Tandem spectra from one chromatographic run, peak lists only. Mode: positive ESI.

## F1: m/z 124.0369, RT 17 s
{"mzs": [124.038,80.051,84.957,104.994,81.071], "intensities": [100,11,8,7,6]}

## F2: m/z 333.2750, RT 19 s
{"mzs": [333.274,331.258,289.248,123.118,260.960,205.035,286.279,314.315,331.150,331.218,147.118,161.093,165.983,166.975,234.938,135.082,142.999,263.018,303.104,95.079,243.204,245.217,170.977,264.115,116.961,134.105,174.968,255.259,207.997,227.203,239.005,251.002,272.202,149.055,269.224,297.316], "intensities": [100,76,9,9,8,8,7,7,6,6,6,6,6,6,6,6,6,6,6,5,5,5,5,5,5,5,5,5,4,4,4,4,4,4,4,4]}

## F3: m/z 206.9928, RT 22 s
{"mzs": [132.958,183.016,164.984,165.097,161.035,177.981,86.098,121.071,179.114,151.035,163.974,141.997,134.991,145.961,176.974,158.970,185.968,116.962], "intensities": [100,73,60,60,52,47,42,42,42,37,35,33,32,30,28,27,27,22]}

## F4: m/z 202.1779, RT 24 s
{"mzs": [202.177,173.983,177.975,191.988,161.022,156.973,178.110,123.117,147.950,155.968,132.957,184.960,98.978,128.139,128.958,85.058,144.976,177.940,116.989,119.968,159.944,178.963,101.004,102.091,194.026,136.933,179.014,133.993,159.961,166.946,188.118,134.993,179.976,196.012,178.002,193.983], "intensities": [100,37,29,12,11,10,10,9,9,9,9,8,8,8,8,7,7,7,7,7,7,7,6,6,6,6,6,6,6,6,5,5,5,5,5,5]}

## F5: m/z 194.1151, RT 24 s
{"mzs": [194.116,164.982,171.990,153.975,135.042,150.969,159.001,174.979,165.002,173.985,142.956,174.938,111.982,98.974,151.972,170.968,177.942,93.068,123.004,97.992,124.010,168.074,132.958,143.950,178.967,146.970,109.987,100.971,116.977,132.923,107.049,140.037,172.991,155.972,137.060,177.145], "intensities": [100,27,24,22,18,12,12,11,8,7,6,6,6,5,5,5,5,5,5,4,4,4,4,4,4,4,4,3,3,3,3,3,2,2,2,2]}

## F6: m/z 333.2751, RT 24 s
{"mzs": [331.259,121.103,97.098,290.078,217.158,191.914,296.892,145.101,175.153,242.038,159.113,269.222,240.996,249.046,273.008,203.167,227.059,273.140,137.125,77.038,123.112,150.071,211.043,223.163,329.108,177.164,315.189,157.017,190.125,204.149,261.941,314.369,255.093,313.270,287.231,218.946], "intensities": [100,14,9,9,8,8,8,7,7,7,7,7,7,7,7,7,6,6,6,6,6,6,6,6,6,5,5,5,5,5,5,5,5,5,4,4]}

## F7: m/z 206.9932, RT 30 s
{"mzs": [206.994,164.981,164.815,162.968,143.997,165.011,120.980,159.985,83.083,163.017,151.975,183.028,158.972,184.941,132.955,144.958,132.928,150.969,191.023,142.945,86.953,100.941,188.026], "intensities": [100,50,24,19,18,18,14,14,14,14,12,12,11,11,10,9,9,8,8,7,7,7,6]}

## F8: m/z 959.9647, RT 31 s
{"mzs": [959.976,922.005,957.969,677.976,759.052,134.999,268.920,710.770,651.382,663.932,680.193,920.285,601.708,374.903,453.675,728.943,768.395,780.672,814.804,310.189,433.944,676.883,678.953,848.603,605.778,713.926,789.978,654.166,914.007,649.080,231.059,428.753,895.011,931.092], "intensities": [100,22,15,12,11,11,11,11,10,9,9,9,9,8,8,8,8,8,8,7,7,7,7,7,7,7,7,7,7,6,5,5,4,4]}

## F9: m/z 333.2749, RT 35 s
{"mzs": [331.259,333.274,331.111,252.131,289.729,193.069,109.102,248.921,317.305,160.991,281.891,295.113,189.166,119.084,264.967,185.135,269.219,313.235,96.085,149.054,218.866,100.969,164.998,180.992,181.161,211.006,253.254,286.955,330.355,246.984,246.110,279.177,223.041,239.235,249.166,330.957], "intensities": [100,100,13,7,6,6,6,5,5,5,5,5,5,5,5,4,4,4,4,4,4,4,4,4,3,3,3,3,3,3,3,3,3,3,2,2]}

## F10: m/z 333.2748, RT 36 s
{"mzs": [333.273,331.260,135.119,137.140,152.965,109.097,240.243,191.171,316.327,163.973,288.872,198.224,219.090,292.045,221.191,245.224,273.099,149.058,190.167,208.889,268.254,237.169,271.051,288.109,295.885,161.016,303.187,315.142,172.942,228.868,131.086,95.083,133.099,165.033,213.182,145.101], "intensities": [100,92,9,9,8,7,7,7,7,7,6,6,6,6,6,6,6,5,5,5,5,5,5,5,5,5,5,5,4,4,4,4,4,4,4,4]}

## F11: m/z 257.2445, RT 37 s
{"mzs": [173.984,155.974,257.244,132.957,174.984,111.986,215.974,214.098,177.009,234.983,83.049,98.979,186.933,195.014,129.993,229.027,212.145,240.153,113.950,223.045,114.946,191.964,194.032,209.984,214.011,137.130,204.900,216.986,218.980,230.074,232.989,129.067,198.045,215.997,218.015,241.179], "intensities": [100,52,29,22,18,16,16,13,12,12,11,11,11,10,10,10,9,7,7,7,7,7,7,7,7,7,7,7,7,7,7,6,6,6,6,6]}

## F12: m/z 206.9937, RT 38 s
{"mzs": [206.993,164.981,176.986,178.967,150.964,128.962,134.969,164.955,177.010,161.008,121.966,136.072,195.110,101.007,146.980,185.035,156.968,180.979,132.962,193.050,164.034,162.014,196.025,152.982,165.009], "intensities": [100,36,24,16,16,15,15,15,14,14,14,12,12,11,11,11,11,10,9,9,9,8,8,7,6]}

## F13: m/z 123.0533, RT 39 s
{"mzs": [123.053,96.045,101.010], "intensities": [100,13,13]}

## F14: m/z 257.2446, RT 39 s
{"mzs": [155.971,173.983,132.956,149.013,239.150,150.970,257.246,195.019,137.096,191.973,112.986,212.148,98.971,192.975,89.062,177.006,214.988,185.152,194.974,215.012,223.044,234.985,204.947,236.030,106.035,159.133,205.191,224.169,237.013,152.973,137.132,118.922,216.919,111.983,209.159], "intensities": [100,78,31,21,21,19,16,15,15,11,10,10,9,9,9,9,9,8,8,8,8,8,7,7,7,7,7,7,7,7,6,6,6,4,4]}

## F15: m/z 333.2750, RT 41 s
{"mzs": [333.272,331.258,239.244,147.115,213.161,313.269,179.141,287.076,270.012,331.216,197.158,139.143,237.016,242.974,281.114,218.025,228.885,149.055,150.062,191.138,191.983,85.101,97.980,205.031,121.104,296.905,134.980,165.165,278.964,157.010,207.168,221.150,226.848,242.001,190.950,227.199], "intensities": [100,76,6,5,5,5,5,5,4,4,4,4,4,4,4,4,4,3,3,3,3,3,3,3,3,3,3,3,3,3,3,2,2,2,2,2]}

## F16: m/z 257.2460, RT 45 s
{"mzs": [155.974,173.984,257.245,215.993,132.956,142.953,174.970,156.979,177.007,214.990,239.148,174.989,191.965,232.990,221.004,228.227,165.008,154.971,175.986,83.083,120.912,157.976,172.926,234.062,250.927,192.978,195.012,221.117,97.103,172.984,111.989,176.965,140.002,129.127,141.990], "intensities": [100,88,53,44,32,28,21,17,17,16,16,15,13,13,12,12,11,11,10,10,10,8,8,8,8,8,8,8,7,7,6,6,6,5,4]}

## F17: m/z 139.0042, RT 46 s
{"mzs": [98.975,126.975,125.962,134.991,139.003,116.983,120.996,127.025,137.006,120.016,130.964,99.970,127.973,124.001,113.966,131.949,125.001,134.946,95.971,130.999], "intensities": [100,29,25,24,22,18,17,16,15,14,14,14,13,12,12,12,11,10,7,5]}

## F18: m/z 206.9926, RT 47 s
{"mzs": [206.994,164.980,196.145,176.988,85.097,184.997,165.016,114.982,174.965,146.015,194.987,145.006,203.979,124.973,131.960,146.974,135.078,132.957,98.971,195.975,133.959], "intensities": [100,31,18,16,13,13,12,11,11,11,11,11,11,9,9,9,8,7,6,6,5]}

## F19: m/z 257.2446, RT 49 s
{"mzs": [155.972,173.985,132.957,257.243,209.985,215.986,192.976,235.931,149.140,193.130,212.982,218.037,127.144,200.026,172.995,239.223,83.083,153.003,155.942,191.960,208.135,207.943,234.063,174.974,178.965,121.097,167.973,142.949,98.975,202.992,215.146,81.068,130.986,239.145,174.050,92.875], "intensities": [100,68,32,20,20,19,16,16,14,14,14,14,14,14,13,12,12,12,12,12,12,12,12,11,11,11,11,10,10,10,10,9,9,8,8,8]}

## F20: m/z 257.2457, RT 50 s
{"mzs": [173.980,155.977,132.956,150.968,216.996,156.975,200.985,218.019,223.047,239.156,213.185,209.953,96.086,121.099,144.958,184.991,137.130,209.979,98.975,177.002,237.024,84.079,144.099,111.983,226.105,133.958,167.024,195.018,192.003,220.208,196.995,213.967,215.995,129.063,228.101,217.932], "intensities": [100,47,34,20,18,15,13,12,12,11,11,10,9,8,8,8,8,8,8,8,8,8,8,7,7,7,7,6,6,6,6,6,6,5,5,5]}

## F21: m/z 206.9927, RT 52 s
{"mzs": [206.993,98.974,183.020,164.985,182.975,142.974,174.982,177.977,159.970,184.964,132.958,138.987,197.007,156.975,164.962,178.958,178.998,176.982,166.060], "intensities": [100,14,12,12,10,9,9,9,9,9,8,8,8,8,7,6,6,6,5]}

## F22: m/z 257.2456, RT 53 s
{"mzs": [173.985,155.972,214.984,150.969,224.049,177.008,216.031,156.965,223.106,98.976,126.029,192.954,223.042,166.978,195.011,196.987,234.948,103.076,171.104,182.012,239.235,243.918,116.984,142.947,175.967,140.001,197.024,239.145,147.028,186.051,236.954,249.034,191.971,129.989,173.959,210.991], "intensities": [100,59,19,19,18,16,16,15,14,13,13,13,13,13,13,13,13,12,12,11,11,11,11,11,11,10,10,10,9,9,9,9,9,8,8,8]}

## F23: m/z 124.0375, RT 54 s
{"mzs": [124.038,113.014,84.955,119.018,120.020], "intensities": [100,10,7,7,5]}

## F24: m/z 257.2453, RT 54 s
{"mzs": [155.974,173.984,209.983,132.953,191.994,150.963,157.977,158.991,243.131,174.981,211.911,213.076,131.002,149.956,192.990,223.045,156.971,176.019,216.007,176.999,137.130,195.001,143.953,195.018,117.090,140.001,152.035,168.982,179.002,191.961,249.023,129.994,214.938,241.951,210.933,230.034], "intensities": [100,50,20,19,18,15,13,11,11,10,10,9,9,9,9,8,8,8,8,7,7,7,6,6,6,6,6,6,6,6,5,5,5,5,4,4]}

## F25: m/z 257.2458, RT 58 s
{"mzs": [173.983,155.974,132.955,215.994,196.999,174.980,195.017,155.953,126.029,177.009,85.101,172.993,184.990,214.181,239.149,167.002,214.932,232.993,158.997,197.078,219.114,235.007,237.995,223.202,208.927,214.988,223.098,154.973,175.982,158.009,215.155,216.973,187.984,150.965,149.007,175.963], "intensities": [100,34,33,26,25,19,19,15,15,14,12,12,11,11,11,10,10,10,9,9,9,9,9,8,8,8,8,8,8,7,7,7,6,5,5,4]}

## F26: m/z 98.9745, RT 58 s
{"mzs": [98.975,87.003], "intensities": [100,11]}

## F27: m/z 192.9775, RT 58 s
{"mzs": [192.974,164.979,132.957,130.963,135.044,183.122,174.942,174.961,133.083,149.957,150.972,142.957,166.980,140.956,98.974,171.993,173.961,179.981,168.974,178.961,131.949,163.987,173.983,128.983,116.960], "intensities": [100,37,26,22,21,17,15,14,13,13,13,12,11,11,10,10,10,10,9,9,9,9,8,7,7]}

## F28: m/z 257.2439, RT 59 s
{"mzs": [155.973,173.982,132.956,257.248,116.985,158.992,195.016,214.981,111.985,126.028,156.970,238.202,247.222,149.956,216.968,172.913,134.949,109.100,141.027,142.954,150.969,192.982,234.005,196.991,251.035,98.977,222.974,186.148,194.939,209.972,193.941,214.065,216.006,229.177,227.110], "intensities": [100,72,51,39,26,24,22,22,21,20,19,18,16,14,14,14,13,12,12,12,12,12,12,11,11,11,11,10,10,10,9,9,8,8,5]}

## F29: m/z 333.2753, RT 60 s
{"mzs": [331.257,287.239,91.054,240.057,197.159,232.939,109.103,129.968,304.167,322.956,135.085,151.090,151.985,190.998,203.081,286.274,121.099,203.024,239.037,249.873,236.957,269.220,297.219,180.983,175.018,85.101,135.114,186.984,248.244,294.039,163.141,187.107,255.227,143.082,181.116,213.155], "intensities": [100,12,8,7,7,7,7,6,6,6,6,6,6,6,6,6,6,6,6,6,5,5,5,5,5,5,5,5,5,5,4,4,4,4,4,4]}

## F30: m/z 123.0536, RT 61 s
{"mzs": [123.054,81.068,90.953,96.045,76.921], "intensities": [100,18,12,12,7]}

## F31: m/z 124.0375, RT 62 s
{"mzs": [124.037,80.050,84.958], "intensities": [100,9,9]}

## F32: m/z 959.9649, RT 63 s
{"mzs": [959.963,922.003,553.887,564.792,673.667,564.294,916.906,552.325,661.560,912.346,125.026,933.772,302.927,346.931,475.426,764.903,864.723,430.021,489.690,336.945,555.186,499.912,806.982,520.268,537.787,625.864,414.265,415.034,707.321,736.830,787.428,861.089,403.219,512.291,768.517,825.961], "intensities": [100,39,15,14,14,11,11,10,10,10,10,10,9,9,9,9,9,9,8,8,8,7,7,7,7,7,7,7,7,7,6,6,6,6,6,6]}

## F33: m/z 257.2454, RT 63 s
{"mzs": [173.981,155.972,132.955,257.248,174.968,192.976,156.969,214.978,240.989,215.992,131.975,158.993,149.012,186.962,131.000,204.979,228.083,142.955,176.985,134.934,159.020,178.162,111.986,129.993,223.051,156.164,143.958,239.128,134.996,89.058,114.950,167.993,177.010,210.961,205.949,179.008], "intensities": [100,88,37,32,21,20,19,19,17,17,15,14,13,12,12,12,11,10,10,10,10,10,9,9,9,9,9,9,8,8,7,7,7,7,6,5]}

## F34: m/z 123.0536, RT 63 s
{"mzs": [123.053], "intensities": [100]}

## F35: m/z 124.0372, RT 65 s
{"mzs": [124.037,80.052,120.979,78.028,81.071,84.961], "intensities": [100,15,10,7,5,5]}

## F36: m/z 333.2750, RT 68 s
{"mzs": [331.259,333.273,214.013,176.994,291.016,137.128,75.042,228.944,263.139,165.972,84.088,109.097,133.098,138.026,307.073,330.734,151.093,180.981,200.144,201.114,287.119,124.988,325.880,190.998,331.206,331.720], "intensities": [100,83,4,4,4,3,3,3,3,3,3,3,3,3,3,3,3,3,3,2,2,2,2,2,2,2]}

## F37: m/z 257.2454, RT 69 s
{"mzs": [173.985,155.971,111.984,195.021,239.145,176.021,237.019,209.976,117.028,173.958,238.240,132.956,155.951,80.945,191.975,214.982,158.010,184.982,218.026,107.083,115.038,219.002,89.062,117.090,150.964,163.150,215.996,194.999,202.136,168.922,229.924,198.969,216.989,167.031,214.912,234.989], "intensities": [100,81,25,17,13,12,12,11,10,10,10,10,10,10,10,9,9,9,9,9,9,8,8,8,8,8,8,7,7,7,7,6,6,6,6,6]}

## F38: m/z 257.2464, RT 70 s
{"mzs": [173.982,155.975,257.246,196.997,98.974,202.995,104.041,132.960,150.967,214.984,209.983,215.992,177.005,111.982,90.945,223.040,234.138,222.144,156.971,196.922,116.986,192.985,163.072,219.043,223.108,174.960,235.006,239.144,231.015,235.985,173.940,192.954,238.025,246.106,198.996,195.013], "intensities": [100,82,26,24,22,22,21,21,21,20,20,20,19,17,15,14,14,14,13,13,12,12,12,12,12,10,10,10,9,9,9,8,8,8,8,7]}

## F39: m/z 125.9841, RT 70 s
{"mzs": [84.959,102.971,112.970,85.944,125.986,99.005,116.965,120.972], "intensities": [100,33,11,9,8,7,6,5]}

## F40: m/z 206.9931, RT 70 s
{"mzs": [206.995,164.982,132.954,158.963,189.007,109.101,116.961,160.957,113.959,180.983,90.975,116.986,99.976,184.992,165.011], "intensities": [100,17,16,16,14,12,11,10,7,7,7,7,7,6,5]}

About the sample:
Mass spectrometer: maXis
Run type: blank
Data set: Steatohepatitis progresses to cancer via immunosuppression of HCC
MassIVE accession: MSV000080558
